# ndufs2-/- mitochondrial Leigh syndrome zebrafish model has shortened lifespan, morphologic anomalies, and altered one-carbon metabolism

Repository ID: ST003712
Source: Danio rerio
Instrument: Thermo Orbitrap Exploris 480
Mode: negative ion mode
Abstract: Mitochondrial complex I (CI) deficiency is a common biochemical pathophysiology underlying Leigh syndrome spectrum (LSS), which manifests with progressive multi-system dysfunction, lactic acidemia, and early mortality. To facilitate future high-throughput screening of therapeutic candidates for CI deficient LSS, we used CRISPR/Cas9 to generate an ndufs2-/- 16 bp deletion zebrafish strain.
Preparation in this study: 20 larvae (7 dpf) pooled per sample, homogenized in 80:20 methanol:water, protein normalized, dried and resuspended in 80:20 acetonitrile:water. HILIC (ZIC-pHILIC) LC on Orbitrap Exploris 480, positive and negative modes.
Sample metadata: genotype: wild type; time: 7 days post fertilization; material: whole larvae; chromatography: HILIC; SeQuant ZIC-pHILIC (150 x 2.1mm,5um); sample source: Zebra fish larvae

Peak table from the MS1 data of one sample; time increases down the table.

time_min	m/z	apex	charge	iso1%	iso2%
0.60	136.892	1.0e6	-	-	-
0.60	123.902	4.4e5	-	-	-
0.60	135.895	3.3e5	-	-	-
0.60	125.901	2.2e5	-	-	-
0.60	132.901	1.6e5	-	-	-
0.60	125.899	1.4e5	-	-	-
0.60	254.221	1.2e5	-	-	-
0.62	194.906	2.0e6	-	-	-
0.62	141.017	9.9e5	-	-	-
0.62	116.935	8.6e5	-	-	-
0.62	158.939	6.9e5	-	-	-
0.62	316.891	4.4e5	1	21	-
0.62	212.988	4.0e5	-	-	-
0.62	167.837	3.7e5	-	-	-
0.62	157.124	2.8e5	-	-	-
0.62	257.240	2.4e5	-	-	-
0.62	199.171	2.2e5	-	-	-
0.62	198.955	2.1e5	-	-	-
0.62	195.906	2.0e5	-	-	-
0.62	258.871	2.0e5	-	-	-
0.62	171.139	1.9e5	-	-	-
0.62	132.868	1.8e5	-	-	-
0.62	216.854	1.6e5	-	-	-
0.62	276.932	1.5e5	-	-	-
0.62	116.960	1.4e5	-	-	-
0.62	156.921	1.3e5	-	-	-
0.62	213.186	1.3e5	-	-	-
0.62	95.986	1.2e5	-	-	-
0.62	90.936	1.2e5	-	-	-
0.62	458.895	1.2e5	-	-	-
0.65	166.055	2.1e6	-	-	-
0.65	114.937	1.7e6	-	-	-
0.65	117.929	1.3e6	1	9	-
0.65	159.894	6.4e5	-	-	-
0.65	114.934	6.2e5	-	-	-
0.65	146.966	6.1e5	-	-	-
0.65	164.896	3.4e5	-	-	-
0.65	200.912	3.1e5	-	-	-
0.65	237.872	3.0e5	-	-	-
0.65	238.871	2.8e5	3	28	-
0.65	182.989	2.8e5	-	-	-
0.65	181.010	1.8e5	-	-	-
0.65	220.945	1.6e5	-	-	-
0.65	242.873	1.6e5	-	-	-
0.65	116.928	1.5e5	-	-	-
0.65	242.897	1.4e5	-	-	-
0.65	202.908	1.2e5	-	-	-
0.65	96.009	1.2e5	-	-	-
0.65	168.050	1.2e5	-	-	-
0.67	184.938	6.0e5	-	-	-
0.67	160.893	5.6e5	-	-	-
0.67	156.895	4.8e5	-	-	-
0.67	240.871	4.6e5	-	-	-
0.67	160.936	4.4e5	-	-	-
0.67	161.894	3.4e5	-	-	-
0.67	116.973	2.6e5	-	-	-
0.67	99.007	2.6e5	-	-	-
0.67	186.934	2.5e5	-	-	-
0.67	343.995	2.4e5	-	-	-
0.67	258.922	2.3e5	-	-	-
0.67	174.887	2.2e5	-	-	-
0.67	158.912	2.2e5	-	-	-
0.67	121.944	2.1e5	-	-	-
0.67	239.872	1.9e5	-	-	-
0.67	100.986	1.9e5	-	-	-
0.67	242.177	1.8e5	-	-	-
0.67	236.871	1.8e5	-	-	-
0.67	198.906	1.7e5	-	-	-
0.67	267.929	1.5e5	-	-	-
0.67	252.074	1.3e5	-	-	-
0.67	224.013	1.3e5	-	-	-
0.67	183.977	1.3e5	-	-	-
0.67	204.914	1.2e5	-	-	-
0.67	213.150	1.1e5	-	-	-
0.69	284.269	1.5e6	-	-	-
0.69	94.925	8.4e5	-	-	-
0.69	162.894	8.3e5	-	-	-
0.69	246.058	6.5e5	-	-	-
0.69	270.102	6.1e5	1	11	-
0.69	119.947	5.6e5	-	-	-
0.69	158.871	2.1e5	-	-	-
0.69	201.943	2.1e5	-	-	-
0.69	208.935	2.0e5	-	-	-
0.69	176.984	1.7e5	-	-	-
0.69	99.957	1.6e5	-	-	-
0.69	174.955	1.5e5	-	-	-
0.69	255.237	1.5e5	-	-	-
0.69	247.970	1.3e5	-	-	-
0.69	118.970	1.3e5	-	-	-
0.69	336.969	1.3e5	-	-	-
0.69	103.004	1.1e5	-	-	-
0.69	352.943	1.1e5	-	-	-
0.72	265.148	1.7e6	-	-	-
0.72	92.928	1.2e6	-	-	-
0.72	185.969	8.9e5	-	-	-
0.72	98.967	8.0e5	-	-	-
0.72	279.010	7.6e5	-	-	-
0.72	149.992	7.2e5	-	-	-
0.72	253.087	5.7e5	-	-	-
0.72	297.154	5.1e5	-	-	-
0.72	154.948	4.9e5	-	-	-
0.72	205.959	4.8e5	-	-	-
0.72	196.065	4.1e5	-	-	-
0.72	300.992	3.7e5	-	-	-
0.72	430.010	3.4e5	-	-	-
0.72	108.902	3.4e5	-	-	-
0.72	158.893	3.3e5	-	-	-
0.72	294.984	3.1e5	-	-	-
0.72	223.925	2.8e5	-	-	-
0.72	187.966	2.8e5	-	-	-
0.72	110.899	2.5e5	-	-	-
0.72	339.098	2.5e5	-	-	-
0.72	234.873	2.4e5	-	-	-
0.72	641.092	2.4e5	-	-	-
0.72	192.998	2.4e5	-	-	-
0.72	330.920	2.3e5	-	-	-
0.72	149.905	2.3e5	-	-	-
0.72	316.966	2.1e5	-	-	-
0.72	102.020	2.0e5	-	-	-
0.72	231.996	1.9e5	-	-	-
0.72	95.980	1.8e5	-	-	-
0.72	130.958	1.8e5	-	-	-
0.72	238.913	1.7e5	-	-	-
0.72	160.868	1.5e5	-	-	-
0.72	232.980	1.4e5	-	-	-
0.72	145.051	1.4e5	-	-	-
0.72	232.925	1.4e5	-	-	-
0.72	187.098	1.3e5	-	-	-
0.72	118.993	1.3e5	-	-	-
0.72	215.033	1.3e5	-	-	-
0.72	160.869	1.2e5	-	-	-
0.72	445.984	1.2e5	-	-	-
0.74	168.003	7.2e5	-	-	-
0.74	189.985	6.8e5	-	-	-
0.74	340.202	5.9e5	-	-	-
0.74	139.938	5.7e5	-	-	-
0.74	173.958	3.1e5	-	-	-
0.74	106.987	2.6e5	-	-	-
0.74	157.051	2.3e5	-	-	-
0.74	201.905	2.3e5	-	-	-
0.74	210.014	2.1e5	-	-	-
0.74	141.938	1.9e5	-	-	-
0.74	143.072	1.7e5	-	-	-
0.74	171.067	1.7e5	-	-	-
0.74	254.962	1.4e5	-	-	-
0.74	185.119	1.3e5	-	-	-
0.74	138.988	1.3e5	-	-	-
0.77	155.002	1.3e6	-	-	-
0.77	124.002	2.9e5	-	-	-
0.77	129.020	1.4e5	-	-	-
0.79	666.061	1.4e6	1	34	-
0.79	525.326	1.4e6	1	26	-
0.79	669.298	1.4e6	1	27	-
0.79	590.447	1.1e6	-	-	-
0.79	157.087	2.4e5	-	-	-
0.81	572.482	2.1e6	1	38	37
0.81	610.506	2.1e6	1	37	-
0.81	332.175	1.8e6	2	56	-
0.81	655.553	1.6e6	1	30	-
0.81	627.522	1.6e6	1	43	-
0.81	678.298	1.5e6	1	66	-
0.81	379.244	1.5e6	-	-	-
0.81	485.283	1.5e6	1	32	-
0.81	353.201	1.4e6	-	-	-
0.81	771.520	1.4e6	1	48	-
0.81	481.300	1.4e6	1	25	-
0.81	778.516	1.3e6	1	54	-
0.81	337.206	1.2e6	-	-	-
0.81	407.133	1.2e6	-	-	-
0.81	365.228	1.1e6	-	-	-
0.81	677.514	9.8e5	-	-	-
0.81	610.498	9.6e5	-	-	-
0.81	633.506	9.3e5	-	-	-
0.81	473.284	8.8e5	-	-	-
0.81	554.516	8.3e5	-	-	-
0.81	326.186	8.0e5	-	-	-
0.81	618.478	7.8e5	-	-	-
0.81	421.227	7.7e5	-	-	-
0.81	745.504	7.2e5	-	-	-
0.81	457.227	7.1e5	-	-	-
0.81	321.211	6.8e5	-	-	-
0.81	383.354	6.8e5	-	-	-
0.81	83.058	5.8e5	-	-	-
0.81	165.041	5.0e5	-	-	-
0.81	507.316	4.7e5	-	-	-
0.81	248.582	4.4e5	-	-	-
0.81	307.195	4.2e5	-	-	-
0.81	299.159	4.0e5	-	-	-
0.81	143.035	3.9e5	-	-	-
0.81	191.020	3.0e5	-	-	-
0.81	115.040	2.9e5	-	-	-
0.84	590.493	2.2e6	1	42	41
0.84	638.538	1.9e6	1	33	-
0.84	323.169	1.6e6	-	-	-
0.84	279.164	1.5e6	-	-	-
0.84	428.339	1.4e6	1	30	-
0.84	445.354	1.1e6	-	-	-
0.84	653.302	1.1e6	-	-	-
0.84	353.216	9.9e5	-	-	-
0.84	509.295	9.2e5	-	-	-
0.84	223.029	9.1e5	-	-	-
0.84	367.359	9.0e5	-	-	-
0.84	719.488	8.6e5	-	-	-
0.84	312.168	8.0e5	-	-	-
0.84	260.129	8.0e5	-	-	-
0.84	355.322	7.7e5	-	-	-
0.84	397.227	6.9e5	-	-	-
0.84	418.300	6.8e5	-	-	-
0.84	337.185	6.7e5	-	-	-
0.84	381.232	6.6e5	-	-	-
0.84	459.328	6.6e5	-	-	-
0.84	793.504	6.1e5	-	-	-
0.84	579.512	5.9e5	-	-	-
0.84	597.522	5.5e5	-	-	-
0.84	327.291	5.3e5	-	-	-
0.84	449.174	4.6e5	-	-	-
0.84	291.201	4.6e5	-	-	-
0.84	129.007	4.6e5	-	-	-
0.84	541.321	4.5e5	-	-	-
0.84	113.000	4.4e5	-	-	-
0.84	284.271	3.8e5	-	-	-
0.84	305.216	3.8e5	-	-	-
0.84	580.515	3.7e5	-	-	-
0.84	351.221	3.6e5	-	-	-
0.84	369.338	3.2e5	-	-	-
0.84	170.997	2.9e5	-	-	-
0.84	111.020	2.5e5	-	-	-
0.86	403.307	1.3e6	-	-	-
0.86	734.536	1.2e6	-	-	-
0.86	309.281	1.2e6	-	-	-
0.86	524.306	1.1e6	-	-	-
0.86	850.562	1.1e6	-	-	-
0.86	761.535	1.0e6	-	-	-
0.86	239.060	9.5e5	-	-	-
0.86	321.244	9.1e5	-	-	-
0.86	261.127	7.9e5	-	-	-
0.86	80.975	7.3e5	-	-	-
0.86	149.995	6.9e5	-	-	-
0.86	456.204	6.1e5	-	-	-
0.86	148.062	3.8e5	-	-	-
0.86	698.559	3.4e5	-	-	-
0.86	171.103	3.1e5	-	-	-
0.89	775.551	2.1e6	-	-	-
0.89	331.265	2.1e6	1	33	-
0.89	307.265	2.0e6	1	35	-
0.89	685.543	2.0e6	1	35	-
0.89	433.333	2.0e6	-	-	-
0.89	766.541	1.9e6	-	-	-
0.89	641.574	1.6e6	1	58	-
0.89	788.525	1.6e6	1	62	-
0.89	736.494	1.5e6	1	30	-
0.89	840.533	1.3e6	1	77	-
0.89	358.206	1.2e6	-	-	-
0.89	439.123	1.1e6	-	-	-
0.89	375.276	1.1e6	-	-	-
0.89	592.327	1.0e6	-	-	-
0.89	497.295	1.0e6	-	-	-
0.89	723.518	8.9e5	-	-	-
0.89	733.504	8.2e5	-	-	-
0.89	822.531	8.1e5	-	-	-
0.89	875.593	7.6e5	-	-	-
0.89	408.222	7.5e5	-	-	-
0.89	307.159	7.2e5	-	-	-
0.89	525.309	6.9e5	-	-	-
0.89	334.206	6.8e5	-	-	-
0.89	434.295	6.4e5	-	-	-
0.89	421.273	6.3e5	-	-	-
0.89	821.546	6.2e5	-	-	-
0.89	246.113	6.2e5	-	-	-
0.89	723.597	6.1e5	-	-	-
0.89	412.253	5.2e5	-	-	-
0.89	473.219	5.2e5	-	-	-
0.89	777.562	5.2e5	-	-	-
0.89	409.273	5.1e5	-	-	-
0.89	657.511	4.9e5	-	-	-
0.89	384.312	4.8e5	-	-	-
0.89	355.265	4.6e5	-	-	-
0.89	169.099	3.9e5	-	-	-
0.89	341.270	3.6e5	-	-	-
0.89	441.253	3.4e5	-	-	-
0.89	129.056	2.7e5	-	-	-
0.89	404.302	2.6e5	-	-	-
0.91	720.499	2.2e6	1	48	17
0.91	309.154	1.5e6	-	-	-
0.91	738.510	1.4e6	-	-	-
0.91	864.578	1.3e6	-	-	-
0.91	208.065	8.4e5	-	-	-
0.91	298.153	5.1e5	-	-	-
0.93	307.156	1.9e6	-	-	-
0.93	495.279	8.9e5	-	-	-
0.93	559.332	8.6e5	-	-	-
0.93	279.128	8.5e5	-	-	-
0.93	264.995	6.6e5	-	-	-
0.93	371.117	4.2e5	-	-	-
0.96	613.542	2.2e6	1	37	-
0.96	305.249	1.8e6	-	-	-
0.96	327.228	1.8e6	-	-	-
0.96	774.547	1.8e6	-	-	-
0.96	508.305	1.2e6	-	-	-
0.96	776.525	1.1e6	-	-	-
0.96	297.244	8.7e5	-	-	-
0.96	585.511	8.5e5	-	-	-
0.96	393.242	6.6e5	-	-	-
0.96	799.562	6.3e5	-	-	-
0.96	295.138	5.4e5	-	-	-
0.96	320.191	5.0e5	-	-	-
0.96	101.025	4.8e5	-	-	-
0.96	523.274	4.7e5	-	-	-
0.96	483.756	3.9e5	-	-	-
0.98	448.138	2.2e6	-	-	-
0.98	617.373	1.8e6	-	-	-
0.98	330.175	1.7e6	-	-	-
0.98	880.516	1.7e6	-	-	-
0.98	594.882	1.4e6	-	-	-
0.98	253.218	1.4e6	-	-	-
0.98	269.249	1.3e6	1	27	-
0.98	98.507	1.0e6	-	-	-
0.98	98.171	1.0e6	-	-	-
0.98	280.125	9.9e5	-	-	-
0.98	607.388	9.5e5	-	-	-
0.98	209.086	8.9e5	-	-	-
0.98	220.084	8.8e5	-	-	-
0.98	354.175	7.6e5	-	-	-
0.98	838.546	6.7e5	-	-	-
0.98	500.314	6.1e5	-	-	-
0.98	518.290	5.7e5	-	-	-
0.98	252.096	5.2e5	-	-	-
0.98	239.129	4.1e5	-	-	-
1.01	267.234	8.9e5	-	-	-
1.01	252.074	7.8e5	-	-	-
1.01	298.239	7.6e5	-	-	-
1.01	249.153	6.3e5	-	-	-
1.01	319.242	3.3e5	-	-	-
1.03	326.271	1.3e6	-	-	-
1.03	101.062	1.2e6	-	-	-
1.03	618.882	1.1e6	-	-	-
1.03	318.175	1.0e6	-	-	-
1.03	241.218	8.6e5	-	-	-
1.03	271.228	8.3e5	-	-	-
1.03	306.175	8.1e5	-	-	-
1.03	344.190	7.0e5	-	-	-
1.03	860.545	5.3e5	-	-	-
1.03	768.557	5.1e5	-	-	-
1.03	816.578	5.1e5	-	-	-
1.03	744.556	4.6e5	-	-	-
1.03	325.218	3.2e5	-	-	-
1.05	454.228	2.2e6	1	19	-
1.05	832.515	2.1e6	-	-	-
1.05	499.311	2.0e6	-	-	-
1.05	604.365	1.9e6	2	79	-
1.05	616.365	1.7e6	2	79	-
1.05	782.499	1.7e6	1	68	-
1.05	581.373	1.6e6	2	97	-
1.05	913.584	1.5e6	1	53	-
1.05	780.484	1.5e6	-	-	-
1.05	555.274	1.5e6	1	36	-
1.05	617.875	1.5e6	2	86	-
1.05	509.259	1.5e6	1	30	-
1.05	511.305	1.4e6	1	28	-
1.05	869.520	1.4e6	-	-	-
1.05	511.274	1.4e6	-	-	-
1.05	870.524	1.3e6	-	-	-
1.05	595.383	1.1e6	-	-	-
1.05	292.159	1.1e6	-	-	-
1.05	895.572	1.1e6	1	36	-
1.05	98.283	1.1e6	-	-	-
1.05	92.726	1.0e6	-	-	-
1.05	101.173	9.6e5	-	-	-
1.05	766.505	9.2e5	-	-	-
1.05	923.567	8.1e5	-	-	-
1.05	603.358	8.1e5	2	56	-
1.05	579.357	8.0e5	-	-	-
1.05	686.514	7.9e5	-	-	-
1.05	591.357	7.9e5	2	69	-
1.05	794.536	7.5e5	-	-	-
1.05	871.572	7.4e5	-	-	-
1.05	716.525	7.4e5	1	51	-
1.05	449.151	7.2e5	-	-	-
1.05	95.281	7.0e5	-	-	-
1.05	97.947	6.8e5	-	-	-
1.05	869.557	6.8e5	-	-	-
1.05	937.583	6.3e5	-	-	-
1.05	299.260	6.2e5	-	-	-
1.05	92.950	5.9e5	-	-	-
1.05	525.290	5.9e5	-	-	-
1.05	92.949	5.8e5	-	-	-
1.05	422.201	5.7e5	-	-	-
1.05	792.578	5.7e5	-	-	-
1.05	527.306	5.7e5	-	-	-
1.05	851.565	5.6e5	-	-	-
1.05	98.618	5.4e5	-	-	-
1.05	630.381	5.4e5	2	92	-
1.05	283.257	5.3e5	-	-	-
1.05	804.577	4.9e5	-	-	-
1.05	97.612	4.6e5	-	-	-
1.05	823.563	4.6e5	-	-	-
1.05	480.274	4.5e5	-	-	-
1.05	162.983	4.3e5	-	-	-
1.05	470.223	4.0e5	-	-	-
1.05	444.243	4.0e5	-	-	-
